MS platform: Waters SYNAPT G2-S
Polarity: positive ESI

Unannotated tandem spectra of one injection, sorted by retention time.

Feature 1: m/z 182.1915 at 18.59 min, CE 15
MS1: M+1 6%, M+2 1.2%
strong (>30%): 61.072 83.085 97.992 98.976 152.110 159.146 173.116

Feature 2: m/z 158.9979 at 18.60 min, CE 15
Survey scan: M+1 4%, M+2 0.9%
strong (>30%): 50.950 51.978 65.027 75.005 76.951 100.850 108.114 118.139 119.928 120.963 124.106 125.829 133.954 139.114 140.955
medium (5-30%): 51.024 73.041 79.000

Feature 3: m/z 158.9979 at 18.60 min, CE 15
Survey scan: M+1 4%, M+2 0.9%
strong (>30%): 55.841 81.446 108.245 116.546 134.497 136.392

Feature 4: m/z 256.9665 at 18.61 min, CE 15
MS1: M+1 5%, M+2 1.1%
strong (>30%): 98.976
medium (5-30%): 63.042 63.934 67.902 102.905 126.167 130.098 171.046 177.928 184.779 187.929 192.245 213.171 224.126 239.160 248.910 252.155 252.283

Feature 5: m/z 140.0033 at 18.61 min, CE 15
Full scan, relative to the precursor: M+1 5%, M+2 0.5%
strong (>30%): 100.036 112.863 118.090
medium (5-30%): 96.874

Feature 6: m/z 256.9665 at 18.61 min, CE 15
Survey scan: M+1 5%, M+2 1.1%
strong (>30%): 98.977
medium (5-30%): 55.971 63.910 173.946 191.118
weak (<5%): 50.042 95.134 134.099 158.011 172.112

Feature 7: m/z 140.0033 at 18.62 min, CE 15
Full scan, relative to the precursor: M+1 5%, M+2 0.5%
strong (>30%): 60.648 65.755 88.335
medium (5-30%): 107.324

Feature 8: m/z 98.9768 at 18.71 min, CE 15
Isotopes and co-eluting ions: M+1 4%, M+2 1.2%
strong (>30%): 53.049 58.933 69.077 83.933 86.112 88.053 96.866

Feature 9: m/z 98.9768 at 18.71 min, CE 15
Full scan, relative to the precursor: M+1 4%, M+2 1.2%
strong (>30%): 66.441 72.131 75.529

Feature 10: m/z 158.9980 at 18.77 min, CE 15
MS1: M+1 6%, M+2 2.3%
strong (>30%): 65.057 83.879 83.903 98.091 100.014 123.852 124.903 133.064 140.921 142.071 143.963 144.005 146.085 155.193
medium (5-30%): 53.037 69.999 127.084 146.925

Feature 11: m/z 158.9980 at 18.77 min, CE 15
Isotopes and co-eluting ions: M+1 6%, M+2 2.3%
strong (>30%): 116.947 130.137 139.871

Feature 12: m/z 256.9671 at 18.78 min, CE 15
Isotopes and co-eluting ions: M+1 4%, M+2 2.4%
strong (>30%): 98.976
medium (5-30%): 55.980 56.967 60.088 117.105 117.122 117.954 118.039 125.146 133.978 134.899 139.918 142.877 195.766 236.029 239.211 249.305 249.783

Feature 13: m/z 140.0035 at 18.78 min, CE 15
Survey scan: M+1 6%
strong (>30%): 69.559 94.463 98.201 108.750 111.875 130.370 134.638
medium (5-30%): 70.667 106.272

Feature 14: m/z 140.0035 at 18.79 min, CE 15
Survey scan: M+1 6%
strong (>30%): 110.211
medium (5-30%): 51.469 75.630 77.126 89.980 91.607 105.057 127.736
weak (<5%): 63.040

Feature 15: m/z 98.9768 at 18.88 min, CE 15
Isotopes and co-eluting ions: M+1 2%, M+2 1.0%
strong (>30%): 56.087 56.977 59.062 59.066 63.074 73.912 78.095 82.045 97.011

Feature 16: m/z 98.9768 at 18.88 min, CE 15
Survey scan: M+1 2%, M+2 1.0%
strong (>30%): 60.837 69.619 69.643 95.391
medium (5-30%): 61.856 82.758 83.308 83.407 95.410

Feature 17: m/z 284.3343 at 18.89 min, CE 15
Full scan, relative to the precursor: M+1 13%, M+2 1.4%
strong (>30%): 56.006 67.937 75.104 108.033 196.147 207.998 253.310 257.837 272.818 284.336
medium (5-30%): 52.039 56.035 67.955 81.058 101.914 167.910 250.143 257.921

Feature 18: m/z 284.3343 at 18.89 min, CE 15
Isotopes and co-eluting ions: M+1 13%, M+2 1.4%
strong (>30%): 284.332
medium (5-30%): 55.915 95.089 109.944 114.152 136.089 150.120 172.165 206.959 240.236 244.721 282.823
weak (<5%): 156.964

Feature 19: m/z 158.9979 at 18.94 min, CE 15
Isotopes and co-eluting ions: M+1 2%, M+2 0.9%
strong (>30%): 52.017 52.894 68.934 79.074 80.102 86.015 89.970 91.884 97.937 102.980 131.051 141.174 142.961 144.001 148.169 149.814 153.147 156.180

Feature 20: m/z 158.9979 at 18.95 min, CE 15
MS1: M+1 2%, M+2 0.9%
strong (>30%): 101.241 110.988 112.186 136.116

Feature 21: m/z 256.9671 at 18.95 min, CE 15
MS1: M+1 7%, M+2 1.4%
strong (>30%): 98.976
medium (5-30%): 89.999 96.070 116.972 124.933 129.948 130.948 153.060 155.107 157.971 164.940 175.795 177.856 182.969 246.118 247.750 249.148 254.272

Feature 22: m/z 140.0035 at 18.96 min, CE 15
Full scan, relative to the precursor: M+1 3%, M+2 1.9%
strong (>30%): 90.524 100.467 115.149

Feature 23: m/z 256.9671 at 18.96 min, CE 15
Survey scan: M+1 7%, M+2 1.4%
strong (>30%): 98.976
medium (5-30%): 154.106 158.013 198.079 202.189 208.074 232.957 255.160

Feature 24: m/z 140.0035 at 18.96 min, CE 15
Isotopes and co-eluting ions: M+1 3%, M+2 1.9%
strong (>30%): 93.950 124.548

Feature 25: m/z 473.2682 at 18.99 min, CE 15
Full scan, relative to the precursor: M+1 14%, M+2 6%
strong (>30%): 68.075 76.955 130.031 172.944 206.755 262.322 275.862 322.777 368.267 375.128 393.915 399.104 418.264 419.505 423.247
medium (5-30%): 234.216 287.940 299.217

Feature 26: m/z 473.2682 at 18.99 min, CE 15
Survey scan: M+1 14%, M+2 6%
strong (>30%): 163.075 192.121 201.095 216.953 217.087 218.902 246.122 264.129 349.020 370.053 377.282 448.032
medium (5-30%): 69.073 105.946 374.942 396.001 417.184 449.169

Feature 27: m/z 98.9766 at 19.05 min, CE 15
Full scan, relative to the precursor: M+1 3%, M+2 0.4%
strong (>30%): 62.909 67.054 71.952 78.114 79.979 83.942 89.095 96.121

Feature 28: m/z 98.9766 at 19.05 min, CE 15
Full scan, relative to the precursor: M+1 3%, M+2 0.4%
strong (>30%): 54.338 54.667 58.208 96.535
medium (5-30%): 50.148 51.098 56.112 58.999 68.567

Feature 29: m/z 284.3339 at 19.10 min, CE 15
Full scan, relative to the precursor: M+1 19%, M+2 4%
strong (>30%): 284.334
medium (5-30%): 55.902 60.972 63.947 66.059 72.905 80.007 110.119 125.107 144.950 186.802 192.146 236.754 240.739 257.066 260.208 261.235 282.120

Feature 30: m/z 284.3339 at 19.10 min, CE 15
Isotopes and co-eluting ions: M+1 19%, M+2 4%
strong (>30%): 284.332
medium (5-30%): 134.166 253.032 255.921 264.198
weak (<5%): 53.075 79.110 118.991 130.924 151.864 160.886 219.015 246.817 274.132

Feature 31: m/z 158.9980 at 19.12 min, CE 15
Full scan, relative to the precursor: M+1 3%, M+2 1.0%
strong (>30%): 51.924 54.940 80.985 84.917 155.062 157.089
medium (5-30%): 80.933

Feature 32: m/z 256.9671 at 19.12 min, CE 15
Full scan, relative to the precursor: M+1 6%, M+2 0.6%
strong (>30%): 50.913 54.987 98.975 98.978 126.978 135.133 189.058 206.930 218.115
medium (5-30%): 69.950 104.012 132.887 137.884 154.177 202.841 212.008 244.068 254.061

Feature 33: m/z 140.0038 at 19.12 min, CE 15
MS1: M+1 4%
strong (>30%): 80.877 96.101 98.965 103.111 106.878

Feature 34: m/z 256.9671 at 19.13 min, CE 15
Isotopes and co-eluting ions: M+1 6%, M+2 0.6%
strong (>30%): 98.977
medium (5-30%): 97.989 99.059 157.104 158.018 162.128 224.990 239.292

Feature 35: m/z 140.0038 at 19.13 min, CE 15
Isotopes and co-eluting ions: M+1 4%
strong (>30%): 55.913 71.036 111.384 117.739

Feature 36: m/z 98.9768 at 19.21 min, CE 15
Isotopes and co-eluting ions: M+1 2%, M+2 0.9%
strong (>30%): 50.908 50.925 67.918 72.923 79.974 81.044 82.904 87.914 90.958 93.902 95.097
medium (5-30%): 70.066

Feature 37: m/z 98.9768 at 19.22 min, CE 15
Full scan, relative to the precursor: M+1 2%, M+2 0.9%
strong (>30%): 50.501 80.978 85.148

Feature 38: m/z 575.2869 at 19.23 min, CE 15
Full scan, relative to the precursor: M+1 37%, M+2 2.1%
strong (>30%): 110.119 189.144 189.821 229.029 253.222 311.760 315.012 323.843 368.086 391.986 396.180 404.007 421.234 440.541 466.406 500.478 510.708 563.144

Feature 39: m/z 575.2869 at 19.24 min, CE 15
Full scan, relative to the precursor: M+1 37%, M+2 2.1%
strong (>30%): 76.934 139.934 216.953 256.971 274.974 305.938 336.416 372.949 375.934 432.880 438.361 458.006 464.526 471.440 500.256 516.752 519.289 553.812

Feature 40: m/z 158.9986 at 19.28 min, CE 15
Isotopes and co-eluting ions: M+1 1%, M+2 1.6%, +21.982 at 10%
strong (>30%): 55.035 63.927 69.074 70.010 92.870 120.843 123.107 125.967 132.085 150.008 150.921 151.967 156.889
medium (5-30%): 63.079 89.104 96.860 143.055 157.043

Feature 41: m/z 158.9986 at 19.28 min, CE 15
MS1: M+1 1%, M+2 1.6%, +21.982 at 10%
strong (>30%): 50.722 53.517 55.601 76.485 80.082 83.374 98.280 102.862 103.288 103.333 110.878 132.470

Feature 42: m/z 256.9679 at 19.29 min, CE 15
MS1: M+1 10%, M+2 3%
strong (>30%): 80.069 93.985 98.976 106.981 120.068 123.868 130.935 137.167 138.087 141.124 167.822 176.828 210.763 213.877 217.212 220.049 222.228 235.742

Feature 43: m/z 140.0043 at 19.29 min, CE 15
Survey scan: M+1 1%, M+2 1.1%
strong (>30%): 95.081 96.076 96.926 97.251 106.835 109.397 131.234

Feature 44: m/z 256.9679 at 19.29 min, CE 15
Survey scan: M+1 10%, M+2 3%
strong (>30%): 84.858 98.975 98.979
medium (5-30%): 55.389 99.335 119.667 127.313 160.246 209.325 212.572

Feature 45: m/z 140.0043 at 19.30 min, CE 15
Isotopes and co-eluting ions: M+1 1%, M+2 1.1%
strong (>30%): 53.110 60.462 90.543 99.207 113.989 118.388 123.093

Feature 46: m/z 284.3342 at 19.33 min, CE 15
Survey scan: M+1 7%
strong (>30%): 284.335
medium (5-30%): 51.999 63.898 67.055 138.051 142.105 153.093 155.869 177.175 193.120 201.759 208.832 227.871 230.289 240.238 244.735 253.933 263.737

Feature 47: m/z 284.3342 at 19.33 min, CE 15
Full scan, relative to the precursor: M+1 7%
strong (>30%): 284.335
medium (5-30%): 53.018 111.052 188.230
weak (<5%): 84.090 95.084 102.969 111.986 145.079 212.120 222.033 245.920 273.113

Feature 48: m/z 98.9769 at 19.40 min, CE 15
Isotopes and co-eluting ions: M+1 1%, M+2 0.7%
strong (>30%): 51.021 54.023 66.922 70.983 79.985 91.085 93.882

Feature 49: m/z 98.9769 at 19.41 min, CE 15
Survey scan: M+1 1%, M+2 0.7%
strong (>30%): 61.028 71.546 88.085
medium (5-30%): 52.901

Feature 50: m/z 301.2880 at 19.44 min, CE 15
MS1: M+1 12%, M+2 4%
strong (>30%): 240.235
medium (5-30%): 80.107 86.918 128.078 160.031 182.131 212.073 219.816 242.057 247.974 264.277 277.934 278.306 279.703 279.754 285.106 298.176 301.287

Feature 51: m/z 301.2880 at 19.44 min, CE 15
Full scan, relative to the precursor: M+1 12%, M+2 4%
strong (>30%): 240.233
medium (5-30%): 240.239 241.240 262.817 282.688
weak (<5%): 102.024 183.174 200.150 233.106

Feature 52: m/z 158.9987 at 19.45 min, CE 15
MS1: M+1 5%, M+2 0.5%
strong (>30%): 51.982 57.013 59.996 71.976 72.883 82.025 91.971 97.942 98.859 112.889 116.013 117.020 134.069 135.910 138.000 138.864 151.884 155.091

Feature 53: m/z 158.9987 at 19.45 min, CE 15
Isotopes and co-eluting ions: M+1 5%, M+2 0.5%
strong (>30%): 54.697 55.366 97.535 109.027 117.070 122.079 123.655
medium (5-30%): 82.448

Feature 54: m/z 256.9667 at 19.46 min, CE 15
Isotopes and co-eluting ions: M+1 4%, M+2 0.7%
strong (>30%): 98.977 149.057
medium (5-30%): 55.042 69.028 98.967 133.052 143.957 149.957 181.983 210.009 237.213 247.131

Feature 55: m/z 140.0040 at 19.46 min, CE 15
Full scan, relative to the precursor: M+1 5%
strong (>30%): 80.347 92.929 96.110
medium (5-30%): 85.439 90.302 97.735 126.186

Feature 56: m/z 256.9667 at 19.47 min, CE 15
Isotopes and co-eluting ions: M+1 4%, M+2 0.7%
strong (>30%): 98.977
medium (5-30%): 51.043 99.983 112.043 158.013 216.053
weak (<5%): 117.116

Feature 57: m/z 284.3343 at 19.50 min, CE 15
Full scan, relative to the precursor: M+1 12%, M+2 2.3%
strong (>30%): 79.925 108.066 205.024 229.098 240.236 256.318 284.333
medium (5-30%): 78.092 82.945 82.970 106.107 146.912 151.061 164.093 173.180 182.001 246.105 262.152

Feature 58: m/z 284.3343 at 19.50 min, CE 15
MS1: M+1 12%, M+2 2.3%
strong (>30%): 284.335
medium (5-30%): 82.106 88.077 109.104 125.099 141.870 162.016 174.131 199.091 208.917 227.203 240.239 282.166

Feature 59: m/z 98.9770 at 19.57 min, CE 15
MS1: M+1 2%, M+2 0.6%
strong (>30%): 60.010 65.987 76.880 76.887 94.883

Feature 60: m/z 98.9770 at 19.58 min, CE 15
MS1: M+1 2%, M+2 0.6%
strong (>30%): 66.886 68.101 72.241 97.001

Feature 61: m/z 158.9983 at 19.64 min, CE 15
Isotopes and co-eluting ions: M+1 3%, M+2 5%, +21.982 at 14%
strong (>30%): 80.871 92.119 94.906 125.907
medium (5-30%): 66.961 69.878 73.905 87.022 101.999 105.949 113.018 117.067 120.138 124.028 130.016 136.096 139.893 139.912

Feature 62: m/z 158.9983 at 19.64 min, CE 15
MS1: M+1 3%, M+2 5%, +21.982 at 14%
strong (>30%): 53.107 72.915 87.351 95.067 101.418 102.224 145.219

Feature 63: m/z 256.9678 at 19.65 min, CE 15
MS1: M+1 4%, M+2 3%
strong (>30%): 98.977
medium (5-30%): 54.988 98.040 116.988 133.037 187.128 211.151 243.138 249.761

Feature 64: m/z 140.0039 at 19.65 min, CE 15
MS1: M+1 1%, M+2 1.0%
strong (>30%): 50.895 55.048 71.927 81.878 91.918 93.946 94.032 121.912 121.946 127.012 132.942 136.050

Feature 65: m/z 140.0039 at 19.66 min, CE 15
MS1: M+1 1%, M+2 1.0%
strong (>30%): 50.232 116.843 137.643

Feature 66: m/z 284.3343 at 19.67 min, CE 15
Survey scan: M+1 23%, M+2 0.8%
strong (>30%): 284.336
medium (5-30%): 61.967 88.967 91.003 96.872 114.842 120.974 133.057 205.228 215.099 224.277 238.795 250.065 251.903 275.853 280.919 281.227 281.767

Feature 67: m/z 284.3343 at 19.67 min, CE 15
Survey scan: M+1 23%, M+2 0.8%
strong (>30%): 284.335
medium (5-30%): 88.077 115.857 118.967 157.079 171.042 240.236 275.836
weak (<5%): 101.077 127.018 145.068 168.110 198.933 237.127 240.230 241.238 253.893 257.903

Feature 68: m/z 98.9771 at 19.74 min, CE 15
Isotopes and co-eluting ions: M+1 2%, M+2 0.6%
strong (>30%): 55.024 60.011 60.083 60.985 61.022 61.897 71.924 76.877 77.971 79.095 81.945 84.066 89.983 93.010 97.038

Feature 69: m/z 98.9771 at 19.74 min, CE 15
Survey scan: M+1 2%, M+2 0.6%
strong (>30%): 64.275 68.463 71.579 72.224 80.807 85.026 85.225 87.716 95.820 97.072

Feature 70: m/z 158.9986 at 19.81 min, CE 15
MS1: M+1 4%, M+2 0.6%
strong (>30%): 102.013 124.165 127.963 138.096 143.851 143.934 157.063
medium (5-30%): 54.972 65.949 73.083 77.092 78.962 111.955 119.867 119.991 123.140 137.928 157.056

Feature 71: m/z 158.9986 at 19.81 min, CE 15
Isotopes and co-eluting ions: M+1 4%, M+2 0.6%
strong (>30%): 62.886 88.971 117.143
medium (5-30%): 93.864 131.066

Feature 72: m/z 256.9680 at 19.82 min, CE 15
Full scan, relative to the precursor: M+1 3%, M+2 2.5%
strong (>30%): 62.050 98.977 118.896 189.059 240.987
medium (5-30%): 51.984 83.966 86.010 95.995 99.981 161.028 163.927 200.097 203.964 207.961 211.082 237.991 238.242

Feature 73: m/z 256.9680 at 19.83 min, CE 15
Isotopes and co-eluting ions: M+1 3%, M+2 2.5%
strong (>30%): 98.977
medium (5-30%): 54.988 66.918 88.095 97.992 116.935 156.172 158.015 187.161 216.172 225.103 230.155

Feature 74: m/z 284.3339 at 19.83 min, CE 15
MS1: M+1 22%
strong (>30%): 284.332
medium (5-30%): 61.981 82.009 106.079 125.067 135.840 140.046 148.165 157.851 158.159 177.163 189.953 199.810 217.143 248.054 276.200 276.703
weak (<5%): 148.941
